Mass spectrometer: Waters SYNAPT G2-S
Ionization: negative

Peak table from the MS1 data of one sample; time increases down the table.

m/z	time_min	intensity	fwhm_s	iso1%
152.884	0.69	1.0e3	5	-
212.840	0.69	9.1e2	5	-
326.759	0.69	8.8e2	5	-
500.634	0.69	8.7e2	4	-
320.742	0.69	8.4e2	4	-
558.593	0.69	8.3e2	4	-
198.808	0.69	7.9e2	4	-
328.757	0.69	7.9e2	5	-
579.822	0.69	7.5e2	3	-
442.675	0.69	7.4e2	4	-
166.834	0.69	5.6e2	4	-
564.585	0.69	4.6e2	5	-
154.880	0.69	4.2e2	5	-
125.873	0.69	4.1e2	5	-
172.992	0.69	3.3e2	10	-
150.860	0.69	3.2e2	4	-
610.535	0.69	2.8e2	4	-
577.825	0.71	1.1e3	4	-
461.909	0.71	1.1e3	4	-
444.673	0.71	7.5e2	5	-
227.983	0.71	6.4e2	3	-
96.960	0.71	4.5e2	10	-
154.012	0.71	3.7e2	8	-
366.056	0.71	3.5e2	7	-
205.840	0.71	2.8e2	4	-
154.899	0.72	1.6e3	8	-
110.976	0.72	1.5e3	5	-
231.995	0.72	1.2e3	6	-
156.896	0.72	1.1e3	9	-
223.840	0.72	1.1e3	3	-
212.025	0.72	1.1e3	8	-
217.851	0.72	6.7e2	3	-
234.859	0.72	3.2e2	5	-
519.922	0.74	1.1e3	7	-
184.876	0.74	7.4e2	8	-
202.019	0.74	6.1e2	7	-
228.902	0.74	5.6e2	7	-
160.916	0.74	5.2e2	6	-
124.008	0.74	3.8e2	7	-
158.893	0.74	3.8e2	11	-
186.874	0.74	3.7e2	8	-
364.877	0.77	4.6e2	7	-
232.915	0.79	1.2e3	6	-
166.925	0.79	1.1e3	5	-
128.036	0.79	7.2e2	3	-
294.884	0.79	5.4e2	5	-
210.950	0.79	4.9e2	5	-
178.933	0.79	4.4e2	4	-
150.915	0.79	3.5e2	4	-
117.930	0.79	3.0e2	4	-
136.933	0.79	2.8e2	5	-
218.983	0.80	1.4e3	4	-
200.972	0.80	1.0e3	5	-
224.939	0.80	6.5e2	7	-
523.934	0.80	5.3e2	3	-
447.056	0.80	5.1e2	6	-
194.905	0.80	4.5e2	6	-
184.951	0.80	2.7e2	6	-
461.964	0.82	1.7e3	4	-
172.958	0.82	1.1e3	7	-
308.098	0.82	9.6e2	4	-
348.999	0.82	7.0e2	5	-
255.233	0.82	6.7e2	14	-
279.856	0.82	5.6e2	11	-
234.871	0.82	4.0e2	9	-
240.870	0.82	3.9e2	6	-
154.947	0.84	1.4e3	8	-
206.988	0.84	1.2e3	5	-
139.001	0.84	7.2e2	5	-
274.976	0.84	6.5e2	4	-
551.931	0.84	3.1e2	15	-
102.957	0.85	1.6e3	7	-
170.944	0.85	7.1e2	11	-
824.810	0.85	6.5e2	6	-
104.954	0.85	4.7e2	14	-
1132.792	0.87	1.6e3	4	-
962.827	0.87	1.6e3	4	20
876.820	0.87	1.4e3	4	-
894.837	0.87	1.4e3	4	-
902.827	0.87	1.3e3	4	-
290.949	0.87	1.3e3	5	-
240.929	0.87	9.8e2	5	-
308.916	0.87	8.4e2	12	-
400.909	0.87	7.9e2	7	-
268.966	0.87	6.4e2	7	-
991.802	0.87	6.2e2	4	-
558.887	0.87	6.0e2	4	-
222.961	0.87	5.8e2	4	-
963.328	0.87	5.6e2	4	-
997.320	0.87	5.3e2	4	110
662.829	0.87	5.0e2	5	-
892.793	0.87	4.4e2	4	-
648.853	0.87	4.3e2	4	-
755.894	0.87	4.3e2	9	-
965.798	0.87	4.2e2	4	-
360.973	0.87	4.1e2	7	-
526.855	0.87	3.7e2	4	-
919.806	0.87	3.3e2	7	-
1005.310	0.87	3.2e2	4	-
692.832	0.87	2.9e2	10	-
